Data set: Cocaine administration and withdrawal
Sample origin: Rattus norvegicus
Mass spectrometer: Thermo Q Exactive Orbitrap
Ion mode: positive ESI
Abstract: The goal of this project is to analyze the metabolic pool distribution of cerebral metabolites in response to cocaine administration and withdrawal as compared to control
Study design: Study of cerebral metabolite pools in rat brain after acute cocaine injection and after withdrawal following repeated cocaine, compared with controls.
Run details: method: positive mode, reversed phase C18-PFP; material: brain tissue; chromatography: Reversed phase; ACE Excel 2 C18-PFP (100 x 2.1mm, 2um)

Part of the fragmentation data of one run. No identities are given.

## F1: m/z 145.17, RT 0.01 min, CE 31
#m/z,RA
85.14,100
86.16,7
99.09,4
103.14,5
127.07,51

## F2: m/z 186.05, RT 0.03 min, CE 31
#m/z,RA
77.20,5
95.11,11
100.24,2
104.16,8
109.29,2
110.14,40
111.20,7
120.02,12
123.13,11
125.12,2
126.19,4
138.26,4
139.14,11
140.17,7
141.08,3
142.51,4
143.12,14
146.00,2
149.18,4
150.06,2
151.14,9
153.14,2
157.16,15
158.19,5
167.13,59
168.28,33
169.08,42
170.05,100

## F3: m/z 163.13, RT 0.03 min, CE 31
#m/z,RA
83.22,1
89.17,30
91.13,1
100.57,2
101.19,6
103.19,2
105.10,5
107.13,100
116.17,2
117.06,20
118.07,4
119.07,6
121.09,4
127.20,3
130.01,1
131.06,5
131.98,18
133.93,12
135.12,4
136.02,3
144.05,5
145.05,18
145.95,20
147.08,5
149.19,1
150.02,1

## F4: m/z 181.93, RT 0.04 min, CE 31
#m/z,RA
121.25,1
123.25,2
124.25,1
133.16,48
134.15,100
135.13,41
136.12,5
138.15,10
139.19,2
140.03,2
149.13,1
153.12,3
154.15,11
161.11,2
162.06,3
163.25,14
164.07,24
165.06,4

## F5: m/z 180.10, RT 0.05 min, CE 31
#m/z,RA
105.13,4
109.11,2
112.16,2
119.18,2
120.20,2
121.18,2
122.95,2
124.32,1
132.14,5
133.14,47
134.15,58
135.14,15
136.19,1
137.19,4
138.15,16
139.22,2
144.23,1
145.07,4
146.96,3
150.16,2
151.04,11
152.18,20
153.23,2
161.14,13
162.08,40
163.07,100
164.23,3
165.25,4

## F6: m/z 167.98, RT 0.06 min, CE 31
#m/z,RA
81.08,5
95.20,4
96.05,5
97.12,5
105.16,13
107.21,17
108.09,6
109.15,9
110.20,3
111.12,7
121.11,62
122.11,31
123.05,26
124.11,7
125.14,21
126.10,9
131.16,7
132.14,4
135.10,5
136.16,4
139.04,57
140.22,38
148.10,4
149.10,97
150.11,100
151.17,50
153.09,3
158.71,3

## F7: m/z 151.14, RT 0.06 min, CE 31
#m/z,RA
59.18,1
81.28,2
89.05,7
91.10,6
93.20,9
95.11,3
100.10,2
104.08,2
105.18,7
107.12,100
108.12,3
109.12,68
110.16,1
114.13,1
122.29,8
123.15,61
124.21,6
131.00,1
132.04,27
133.08,49
134.16,7

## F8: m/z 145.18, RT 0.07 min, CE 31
#m/z,RA
85.11,100
86.13,5
99.20,5
103.15,5
127.09,53

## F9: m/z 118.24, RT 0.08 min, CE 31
#m/z,RA
58.23,2
59.23,4
60.23,1
70.32,1
71.12,2
72.16,100
73.22,3
74.14,1
75.14,6
76.11,2
86.16,5
87.11,4
90.06,10
91.11,3
99.02,5
100.09,34
101.13,13
102.12,1
118.21,8

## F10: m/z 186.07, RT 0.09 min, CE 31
#m/z,RA
77.12,7
95.14,10
97.12,2
104.11,9
110.17,44
111.21,6
115.19,2
120.12,13
123.21,13
125.19,3
126.11,4
138.11,3
139.13,12
140.11,5
141.14,3
142.88,20
144.18,3
149.19,5
150.24,2
151.14,7
153.11,4
154.11,3
157.10,14
158.23,5
167.09,57
168.20,38
169.15,48
170.00,100

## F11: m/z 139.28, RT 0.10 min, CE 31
#m/z,RA
81.20,4
83.17,8
93.08,4
95.10,8
97.09,1
111.22,2
121.12,100
122.19,3

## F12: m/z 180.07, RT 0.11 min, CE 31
#m/z,RA
95.24,2
97.10,2
105.11,4
108.22,2
119.15,2
120.19,1
121.24,2
123.21,4
132.18,8
133.10,54
134.13,60
135.12,16
136.07,2
137.11,3
138.21,19
144.31,3
145.16,4
147.04,4
148.07,3
150.10,2
151.10,12
152.11,18
153.11,2
161.25,18
162.10,48
163.05,100
164.12,4
165.18,4

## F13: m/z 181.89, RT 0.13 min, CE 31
#m/z,RA
105.17,2
121.19,2
123.21,3
125.01,1
133.14,56
134.14,100
135.09,48
136.14,6
137.21,1
138.14,10
139.12,2
140.08,2
149.04,1
153.09,4
154.14,11
161.06,3
162.09,4
163.19,13
164.03,23
165.06,3

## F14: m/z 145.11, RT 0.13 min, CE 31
#m/z,RA
85.14,100
86.13,6
99.17,5
103.10,6
127.05,54

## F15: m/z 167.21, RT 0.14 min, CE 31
#m/z,RA
81.17,3
93.15,3
95.16,2
97.14,4
105.06,10
107.13,14
109.24,6
111.11,5
120.11,21
121.16,100
122.19,6
123.16,18
124.12,10
125.18,10
126.10,6
131.11,4
135.06,8
136.10,3
137.24,3
138.09,14
139.07,44
140.20,10
148.11,10
149.06,76
150.14,27
151.12,2
158.13,2
167.17,2

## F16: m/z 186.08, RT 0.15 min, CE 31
#m/z,RA
75.15,2
77.19,6
95.02,11
97.24,2
100.09,2
104.17,11
107.06,1
110.08,45
111.09,6
120.00,11
123.08,12
125.11,3
126.13,3
138.15,3
139.16,12
140.12,6
141.10,2
143.00,22
149.12,5
150.23,3
151.21,8
153.10,3
157.06,17
158.22,4
167.08,60
168.26,37
169.07,47
170.00,100

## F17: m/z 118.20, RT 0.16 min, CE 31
#m/z,RA
58.15,5
59.22,3
71.16,3
72.15,100
73.17,3
74.21,2
75.11,6
76.18,4
85.11,2
86.24,4
87.08,2
89.41,1
90.19,8
91.18,2
99.23,6
100.14,35
101.06,17
118.09,6

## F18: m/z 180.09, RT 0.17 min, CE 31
#m/z,RA
105.18,5
109.09,2
119.15,1
121.13,2
123.22,3
125.11,1
132.09,7
133.16,51
134.11,51
135.16,15
136.27,2
137.18,3
138.24,14
139.21,1
144.16,1
145.08,4
147.12,2
147.96,2
149.07,2
150.06,2
151.04,13
152.10,20
153.15,3
161.13,14
162.02,47
163.14,100
164.20,4
165.15,2

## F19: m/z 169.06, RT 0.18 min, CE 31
#m/z,RA
107.08,7
109.23,7
122.19,2
123.13,16
124.10,2
125.23,2
126.15,2
127.16,1
133.25,2
137.06,1
139.55,1
140.29,7
141.14,47
150.24,13
151.10,100
152.12,5

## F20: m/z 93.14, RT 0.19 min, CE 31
#m/z,RA
57.12,9
75.10,100

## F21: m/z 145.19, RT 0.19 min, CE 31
#m/z,RA
85.12,100
86.11,6
99.11,5
103.14,5
127.08,54

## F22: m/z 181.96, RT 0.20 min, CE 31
#m/z,RA
105.17,2
109.21,1
121.16,1
123.14,2
133.14,44
134.16,100
135.12,37
136.11,5
138.15,11
139.35,2
140.26,2
148.99,2
153.15,4
154.07,9
161.12,2
162.12,4
163.25,13
164.05,22
165.11,4

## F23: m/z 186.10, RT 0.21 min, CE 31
#m/z,RA
77.13,8
95.08,9
97.14,2
100.10,3
104.09,10
110.08,47
111.15,7
120.13,12
123.15,10
125.09,2
126.16,4
137.99,4
139.10,15
140.09,7
141.05,3
142.21,3
143.07,17
144.17,2
149.19,4
151.11,9
153.10,4
154.07,2
157.07,16
158.19,4
167.07,58
168.08,27
169.01,60
169.99,100

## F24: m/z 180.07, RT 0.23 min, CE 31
#m/z,RA
105.11,4
108.13,1
109.22,1
119.14,2
121.12,2
123.06,2
132.04,6
133.11,50
134.12,58
135.10,14
137.07,4
138.20,14
139.19,2
144.36,3
145.08,5
146.93,4
147.92,2
149.03,2
150.15,2
151.05,11
152.18,20
153.21,2
161.12,15
162.10,42
163.14,100
164.13,2
165.26,2

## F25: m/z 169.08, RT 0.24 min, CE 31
#m/z,RA
81.16,1
95.22,1
107.13,8
108.51,1
109.12,7
122.26,3
123.13,16
124.13,1
125.15,1
126.21,2
133.21,2
137.24,1
140.11,5
141.18,48
150.23,13
151.06,100
152.16,6

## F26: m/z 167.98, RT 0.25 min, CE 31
#m/z,RA
81.15,2
86.19,2
93.11,4
95.20,4
97.24,5
98.22,2
105.15,10
107.19,13
108.08,5
109.21,8
111.26,6
121.16,49
122.12,22
123.18,15
124.13,7
125.16,16
126.11,8
131.11,6
135.16,7
137.27,3
138.40,3
139.18,38
140.13,42
141.17,3
149.06,70
150.02,100
151.14,43
158.92,3

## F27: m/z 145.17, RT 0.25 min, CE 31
#m/z,RA
85.15,100
86.14,6
99.12,5
103.10,5
127.08,53

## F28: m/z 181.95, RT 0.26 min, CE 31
#m/z,RA
105.12,2
121.25,1
123.17,2
133.14,48
134.15,100
135.11,42
136.12,6
138.16,10
139.14,3
140.19,2
149.00,2
153.10,3
154.12,8
161.01,1
162.00,4
163.18,12
164.03,23
165.13,4

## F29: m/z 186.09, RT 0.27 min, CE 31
#m/z,RA
77.15,6
95.15,9
97.18,3
104.18,9
110.10,62
111.17,7
120.09,12
123.17,15
125.19,3
126.18,6
138.09,6
139.14,15
140.13,8
141.10,3
142.87,21
144.03,3
149.16,7
150.26,4
151.18,12
153.11,4
154.12,2
157.13,16
158.13,5
159.11,2
167.09,76
168.20,50
169.08,62
170.02,100

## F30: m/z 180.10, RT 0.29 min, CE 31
#m/z,RA
95.16,1
105.13,2
109.09,2
112.15,1
119.25,1
120.26,1
121.13,2
123.15,3
132.20,6
133.18,48
134.16,72
135.19,16
136.11,1
137.16,4
138.23,18
139.20,1
144.10,2
145.07,5
147.06,2
147.97,2
151.02,8
152.07,25
153.02,2
161.09,11
162.01,44
163.11,100
164.14,4
165.18,4
